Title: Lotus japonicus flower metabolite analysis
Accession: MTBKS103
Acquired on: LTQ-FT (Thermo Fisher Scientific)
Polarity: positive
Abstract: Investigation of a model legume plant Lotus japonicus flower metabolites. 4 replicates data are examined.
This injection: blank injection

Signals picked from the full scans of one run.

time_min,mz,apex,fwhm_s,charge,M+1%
32.75,416.285,3.6e4,33,-,-
32.75,444.244,6.7e3,15,-,-
32.77,285.208,5.5e4,3,-,-
32.77,296.271,1.9e4,2,-,-
32.77,312.165,4.0e3,6,-,-
32.79,252.217,4.4e4,10,-,-
32.79,240.181,4.3e4,5,1,9
32.80,253.220,3.1e4,3,-,-
32.86,250.210,3.7e4,3,-,-
32.87,294.260,2.0e4,23,-,-
32.87,327.201,4.2e3,7,-,-
32.88,240.181,3.5e4,5,-,-
32.88,284.203,9.6e3,13,-,-
32.88,322.295,4.9e3,8,-,-
32.89,432.280,6.5e3,4,-,-
32.90,266.233,3.6e4,21,-,-
32.91,295.263,2.5e3,5,-,-
32.93,239.149,6.8e3,21,-,-
32.93,261.131,4.9e3,10,-,-
33.01,207.159,6.6e3,4,-,-
33.06,224.186,4.5e3,4,-,-
33.07,253.220,3.1e4,4,-,-
33.10,327.204,2.1e4,3,-,-
33.10,295.267,3.9e4,29,1,12
33.12,283.175,8.4e3,9,-,-
33.13,322.295,4.8e3,9,-,-
33.15,252.217,4.5e4,6,-,-
33.15,239.149,7.6e3,17,-,-
33.15,207.159,5.6e3,7,-,-
33.16,417.288,1.0e4,3,-,-
33.18,400.218,1.3e4,8,-,-
33.18,249.206,4.2e4,10,-,-
33.18,271.188,1.3e4,44,-,-
33.20,252.217,4.6e4,6,-,-
33.21,444.244,7.4e3,7,-,-
33.23,207.159,6.1e3,6,-,-
33.25,241.184,4.3e3,4,-,-
33.27,356.191,1.6e4,3,-,-
33.28,432.280,4.7e3,5,-,-
33.29,249.206,3.9e4,6,-,-
33.29,253.220,7.5e3,10,-,-
33.32,256.177,7.1e4,3,-,-
33.32,327.200,1.4e4,3,-,-
33.32,417.289,4.5e3,5,-,-
33.34,207.159,6.8e3,4,-,-
33.35,250.208,4.2e4,3,-,-
33.36,252.217,4.3e4,7,-,-
33.36,249.206,4.1e4,5,-,-
33.36,240.181,3.6e4,5,-,-
33.36,261.131,3.4e3,4,-,-
33.37,305.156,3.1e4,4,-,-
33.39,285.208,6.8e4,5,-,-
33.39,296.270,4.1e3,4,-,-
33.39,322.295,4.1e3,10,-,-
33.40,312.165,4.5e3,4,-,-
33.43,253.219,2.3e4,3,-,-
33.43,444.243,9.5e3,5,-,-
33.45,249.206,3.8e4,5,-,-
33.46,285.210,7.0e4,3,-,-
33.46,417.289,7.8e3,3,-,-
33.47,267.236,7.7e3,25,-,-
33.47,207.159,6.2e3,8,-,-
33.48,252.217,4.1e4,4,-,-
33.51,266.232,3.4e4,4,-,-
33.53,372.254,3.7e3,5,-,-
33.54,271.187,6.6e4,3,-,-
33.56,344.227,5.5e4,2,-,-
33.56,249.206,4.2e4,8,1,15
33.56,327.201,3.7e3,6,-,-
33.58,261.131,6.1e3,8,-,-
33.59,240.180,3.0e4,3,-,-
33.61,224.186,6.4e3,9,-,-
33.63,250.209,6.7e3,10,-,-
33.63,392.288,3.4e3,5,-,-
33.64,266.233,3.3e4,6,-,-
33.67,327.201,2.2e4,4,-,-
33.67,249.206,3.7e4,6,-,-
33.69,329.237,4.9e4,3,-,-
33.69,253.221,2.9e4,3,-,-
33.70,328.229,6.0e3,4,-,-
33.72,400.218,6.2e3,5,-,-
33.74,240.180,3.4e4,10,-,-
33.75,249.206,3.8e4,4,-,-
33.75,305.157,5.5e3,12,-,-
33.75,322.295,4.9e3,6,-,-
33.77,285.211,6.3e4,3,-,-
33.77,252.217,4.3e4,8,-,-
33.77,266.233,3.5e4,9,-,-
33.78,239.149,7.1e3,13,-,-
33.80,241.184,4.0e3,4,-,-
33.81,444.244,3.2e3,5,-,-
33.83,327.201,3.2e3,4,-,-
33.86,207.159,5.2e3,5,-,-
33.89,283.174,4.1e4,3,-,-
33.89,249.206,3.9e4,6,-,-
33.89,261.131,6.1e3,8,-,-
33.89,400.218,5.1e3,11,-,-
33.91,252.217,3.8e4,6,-,-
33.91,295.267,3.8e4,49,-,-
33.92,285.210,5.9e4,3,-,-
33.92,253.220,2.1e4,3,-,-
33.93,267.236,7.4e3,24,-,-
33.93,207.159,6.3e3,5,-,-
33.93,444.244,4.3e3,5,-,-
33.96,266.233,3.5e4,7,-,-
33.99,207.159,7.0e3,10,-,-
34.01,240.181,3.3e4,7,-,-
34.01,327.201,4.5e3,7,-,-
34.04,417.289,5.8e3,4,-,-
34.05,372.254,3.1e3,4,-,-
34.07,388.256,3.9e4,3,-,-
34.07,252.217,4.2e4,9,-,-
34.08,432.281,1.1e4,3,-,-
34.08,249.206,3.9e4,10,-,-
34.10,224.186,6.0e3,10,-,-
34.12,266.233,4.2e4,5,-,-
34.12,356.191,7.3e3,27,-,-
34.13,252.217,3.4e4,3,-,-
34.15,240.181,2.8e4,4,-,-
34.20,249.206,4.0e4,10,-,-
34.20,224.186,4.7e3,7,-,-
34.23,239.149,4.8e4,3,-,-
34.24,301.205,1.2e4,3,-,-
34.26,400.217,4.2e3,9,-,-
34.29,344.230,6.8e4,3,-,-
34.29,240.181,3.0e4,5,-,-
34.34,249.206,3.9e4,4,-,-
34.35,285.212,5.7e4,3,-,-
34.35,327.201,4.4e3,9,-,-
34.39,266.232,3.5e4,4,-,-
34.40,432.279,1.2e4,3,-,-
34.42,283.174,3.5e4,3,-,-
34.42,252.217,3.8e4,9,-,-
34.42,267.236,6.2e3,6,-,-
34.43,305.157,8.3e3,29,-,-
34.43,356.191,5.0e3,11,-,-
34.45,253.220,1.6e4,3,-,-
34.46,283.174,3.8e4,3,-,-
34.48,252.217,3.4e4,3,-,-
34.48,241.184,4.5e3,4,-,-
34.50,266.233,3.9e4,4,-,-
34.53,391.284,1.6e4,308,-,-
34.53,207.159,6.9e3,6,-,-
34.53,417.289,3.4e3,6,-,-
34.56,349.183,3.4e3,4,-,-
34.59,224.186,6.2e3,10,-,-
34.59,327.201,4.4e3,10,-,-
34.61,252.217,4.0e4,5,-,-
34.61,249.206,3.8e4,3,1,22
34.61,207.159,6.3e3,4,-,-
34.61,392.288,3.6e3,9,-,-
34.62,356.191,5.6e3,4,-,-
34.66,249.206,4.0e4,3,-,-
34.66,256.175,7.1e3,23,-,-
34.66,432.280,5.9e3,12,-,-
34.69,417.290,8.7e3,5,-,-
34.69,252.217,3.4e4,12,-,-
34.70,460.311,1.1e4,6,-,-
34.70,261.131,8.2e3,24,-,-
34.72,266.233,4.0e4,7,-,-
34.73,285.210,5.2e4,3,-,-
34.73,253.221,2.7e4,3,-,-
34.77,239.149,5.0e3,10,-,-
34.78,207.159,7.5e3,10,-,-
34.78,224.186,4.8e3,10,-,-
34.82,261.131,5.5e3,4,-,-
34.82,349.183,4.5e3,4,-,-
34.86,224.186,4.4e3,5,-,-
34.86,217.104,3.7e3,6,-,-
34.88,372.254,3.3e3,4,-,-
34.89,294.260,1.7e4,12,-,-
34.89,239.149,6.8e3,14,-,-
34.91,241.183,2.4e4,5,-,-
34.91,249.206,3.8e4,6,-,-
34.91,240.181,3.0e4,7,-,-
34.93,267.236,7.8e3,13,-,-
34.93,207.159,7.7e3,5,-,-
34.94,271.188,1.8e4,23,-,-
34.94,250.209,6.0e3,19,-,-
34.96,266.232,4.1e4,6,-,-
34.97,373.265,2.3e4,3,-,-
34.97,328.229,5.5e3,6,-,-
34.99,285.211,6.0e4,3,-,-
35.00,253.220,1.5e4,3,-,-
35.02,460.312,5.8e3,24,-,-
35.02,224.185,5.6e3,9,-,-
35.04,295.267,3.4e4,23,-,-
35.05,249.206,4.7e4,24,-,-
35.05,266.233,3.7e4,6,-,-
35.05,207.159,7.7e3,4,-,-
35.07,240.181,2.9e4,8,-,-
35.08,261.129,6.9e4,3,-,-
35.08,239.147,6.1e4,3,-,-
35.11,388.254,4.0e4,3,-,-
35.12,349.183,3.8e3,5,-,-
35.13,400.217,3.3e3,4,-,-
35.15,345.231,3.9e3,4,-,-
35.16,253.222,2.6e4,3,-,-
35.16,444.244,3.1e3,4,-,-
35.16,240.181,2.7e4,4,-,-
35.16,217.105,4.4e3,8,-,-
35.20,252.217,3.2e4,4,-,-
35.21,417.288,5.0e3,13,-,-
35.21,249.203,5.2e3,16,-,-
35.24,392.287,3.7e3,5,-,-
35.26,432.280,5.0e3,4,-,-
35.27,250.209,3.7e4,3,-,-
35.27,344.223,2.9e3,4,-,-
35.30,285.209,5.4e4,3,-,-
35.31,329.236,1.3e4,15,-,-
35.32,224.186,7.2e3,8,-,-
35.35,267.236,6.3e3,13,-,-
35.39,266.233,4.2e4,17,-,-
35.40,388.256,3.9e4,3,-,-
35.40,249.206,4.6e4,4,-,-
35.40,217.105,4.7e3,8,-,-
35.43,252.217,3.4e4,6,-,-
35.43,432.279,3.8e3,4,-,-
35.50,295.267,3.3e4,35,-,-
35.50,252.217,2.9e4,5,-,-
35.51,345.231,3.2e3,8,-,-
35.53,249.206,4.0e4,3,-,-
35.54,261.129,7.3e4,3,-,-
35.56,300.201,2.1e4,4,-,-
35.56,224.185,5.3e3,10,-,-
35.57,373.262,1.6e4,3,-,-
35.58,207.159,7.8e3,5,-,-
35.58,432.280,5.4e3,18,-,-
35.59,266.233,4.4e4,10,-,-
35.62,252.217,3.0e4,4,-,-
35.62,240.180,2.8e4,4,-,-
35.62,217.104,5.6e3,15,-,-
35.64,305.155,4.3e4,3,-,-
35.64,249.206,4.4e4,4,-,-
35.64,272.191,3.6e3,13,-,-
35.70,329.238,3.6e4,4,-,-
35.70,252.217,2.9e4,4,-,-
35.73,239.149,8.3e3,16,-,-
35.75,266.233,4.4e4,7,-,-
35.77,256.175,8.6e3,48,-,-
35.80,249.206,4.6e4,14,-,-
35.81,272.191,1.8e4,4,-,-
35.83,256.175,8.6e3,7,-,-
35.85,224.186,7.1e3,27,-,-
35.88,239.149,6.0e3,11,-,-
35.89,460.312,5.9e3,6,-,-
35.92,327.201,5.9e3,11,-,-
35.94,252.214,2.4e3,4,-,-
35.96,349.183,5.9e3,39,-,-
35.96,253.220,4.4e3,4,-,-
35.99,283.174,2.5e4,3,-,-
36.00,249.206,4.5e4,8,-,-
36.02,271.188,2.7e4,30,-,-
36.02,207.159,8.2e3,8,-,-
36.02,460.312,5.9e3,4,-,-
36.03,285.209,7.0e4,3,-,-
36.04,267.236,7.6e3,21,-,-
36.05,249.206,4.3e4,4,-,-
36.05,240.181,2.9e4,5,-,-
36.05,239.149,6.6e3,6,-,-
36.10,253.219,1.4e4,3,-,-
36.10,266.233,4.6e4,11,-,-
36.12,249.206,4.2e4,4,-,-
36.18,249.206,4.3e4,3,-,-
36.18,240.180,2.4e4,6,-,-
36.19,252.217,2.9e4,5,-,-
36.19,349.183,5.1e3,16,-,-
36.21,460.311,5.0e3,3,-,-
36.21,239.149,6.4e3,7,-,-
36.22,305.158,5.8e4,3,-,-
36.23,328.228,4.6e3,7,-,-
36.26,266.233,4.5e4,8,-,-
36.26,392.288,3.5e3,6,-,-
36.26,272.192,3.0e3,4,-,-
36.27,224.186,7.3e3,14,-,-
36.31,252.217,3.2e4,6,-,-
36.38,249.206,4.7e4,13,1,18
36.38,240.181,2.1e4,5,-,-
36.40,432.281,1.4e4,6,-,-
36.40,345.230,1.3e4,5,-,-
36.43,253.221,1.6e4,3,-,-
36.43,327.201,4.5e3,10,-,-
36.46,272.191,5.4e3,8,-,-
36.46,301.205,3.7e3,4,-,-
36.49,416.278,2.2e4,5,-,-
36.49,432.280,1.3e4,5,-,-
36.50,224.186,8.1e3,13,-,-
36.51,266.232,4.4e4,9,-,-
36.51,329.236,1.2e4,28,-,-
36.51,207.159,9.2e3,10,-,-
36.51,349.183,7.2e3,19,-,-
36.53,252.217,3.0e4,10,-,-
36.53,240.180,2.6e4,5,-,-
36.53,283.175,8.4e3,30,-,-
36.54,285.211,6.2e4,3,-,-
36.54,271.188,2.3e4,7,-,-
36.56,344.228,2.4e4,23,-,-
36.57,372.259,6.9e4,77,-,-
36.58,324.207,3.0e3,4,-,-
36.59,207.159,6.2e3,4,-,-
36.61,388.253,4.2e4,5,-,-
36.61,271.188,3.4e4,4,1,15
36.61,239.149,6.4e3,22,-,-
36.62,285.209,4.5e4,3,-,-
36.62,217.104,3.9e3,6,-,-
36.64,253.221,1.9e4,3,-,-
36.64,432.281,1.1e4,9,-,-
36.64,283.175,7.6e3,20,-,-
36.66,267.236,8.1e3,20,-,-
36.66,460.312,4.8e3,4,-,-
36.66,301.205,3.3e3,5,-,-
36.69,300.202,2.3e4,19,-,-
36.70,327.200,1.4e4,3,-,-
36.72,266.233,5.0e4,14,-,-
36.72,249.206,4.4e4,8,-,-
36.74,240.180,3.1e4,4,-,-
36.74,224.186,7.4e3,6,-,-
36.75,301.205,3.9e3,7,-,-
36.77,252.217,3.6e4,4,-,-
36.78,460.312,5.1e3,22,-,-
36.78,392.287,3.5e3,5,-,-
36.80,349.183,4.7e3,4,-,-
36.81,207.159,6.7e3,9,-,-
36.83,252.217,3.2e4,5,-,-
36.86,285.209,4.6e4,3,-,-
36.88,261.132,7.0e4,3,-,-
36.88,417.289,3.3e3,6,-,-
36.89,373.263,1.3e4,11,-,-
36.93,249.206,4.3e4,5,-,-
36.93,284.203,7.3e3,5,-,-
36.93,224.186,6.9e3,10,-,-
36.94,217.104,5.3e3,14,-,-
36.96,266.232,3.9e4,4,-,-
36.97,252.217,2.9e4,8,1,15
37.03,272.191,2.3e4,4,-,-
37.04,266.233,4.4e4,5,-,-
37.04,261.131,8.9e3,11,-,-
37.05,249.206,4.7e4,9,-,-
37.05,252.217,2.7e4,8,-,-
37.07,345.231,4.1e3,7,-,-
37.10,240.181,2.2e4,4,-,-
37.10,267.236,7.3e3,23,-,-
37.12,239.149,6.9e3,12,-,-
37.15,224.186,7.0e3,10,-,-
37.15,217.104,3.4e3,5,-,-
37.16,372.259,6.5e4,91,-,-
37.16,266.233,4.4e4,7,-,-
37.16,283.175,7.3e3,9,-,-
37.16,327.201,4.9e3,9,-,-
37.18,250.209,4.1e4,4,-,-
37.18,240.181,2.3e4,11,-,-
37.19,432.279,1.6e4,3,-,-
37.20,267.236,7.3e3,7,-,-
37.20,349.183,5.9e3,24,-,-
37.20,417.288,4.5e3,5,-,-
37.24,249.206,4.3e4,14,-,-
37.24,252.217,2.4e4,5,-,-
37.26,305.159,5.0e4,3,-,-
37.26,261.131,1.1e4,11,-,-
37.26,217.105,5.6e3,7,-,-
37.27,329.236,3.6e4,3,-,-
37.28,239.149,5.8e3,8,-,-
37.31,267.236,7.0e3,9,-,-
37.36,271.188,2.7e4,11,-,-
37.36,283.175,7.8e3,14,-,-
37.36,224.186,7.4e3,17,-,-
37.36,253.220,4.1e3,8,-,-
37.36,372.253,3.5e3,5,-,-
37.37,266.233,4.4e4,9,-,-
37.37,249.206,3.8e4,4,-,-
37.39,240.181,2.1e4,12,-,-
37.39,272.191,4.4e3,7,-,-
37.39,392.288,3.7e3,5,-,-
37.40,252.217,2.7e4,5,-,-
37.40,239.149,5.8e3,11,-,-
37.40,345.231,5.1e3,10,-,-
37.42,217.105,6.4e3,12,-,-
37.44,249.206,4.2e4,7,-,-
37.45,327.201,4.5e3,5,-,-
37.47,324.207,4.2e3,8,-,-
37.48,253.220,3.5e3,6,-,-
37.52,224.186,5.7e3,5,-,-
37.53,417.288,4.4e3,4,-,-
37.53,240.181,1.9e4,5,-,-
37.53,217.104,4.6e3,4,-,-
37.55,388.252,3.6e4,3,-,-
37.55,266.233,4.2e4,5,-,-
37.55,250.209,6.8e3,14,-,-
37.56,229.141,2.7e3,4,-,-
37.60,217.104,5.7e3,6,-,-
37.60,327.201,5.3e3,7,-,-
37.60,460.311,3.8e3,4,-,-
37.61,239.149,6.8e3,21,-,-
37.63,240.181,2.1e4,5,-,-
37.63,207.159,5.8e3,8,-,-
37.66,283.174,4.1e4,3,-,-
37.67,372.253,6.4e4,4,-,-
37.67,324.207,1.8e4,4,-,-
37.67,373.263,1.4e4,7,-,-
37.72,345.230,1.2e4,3,-,-
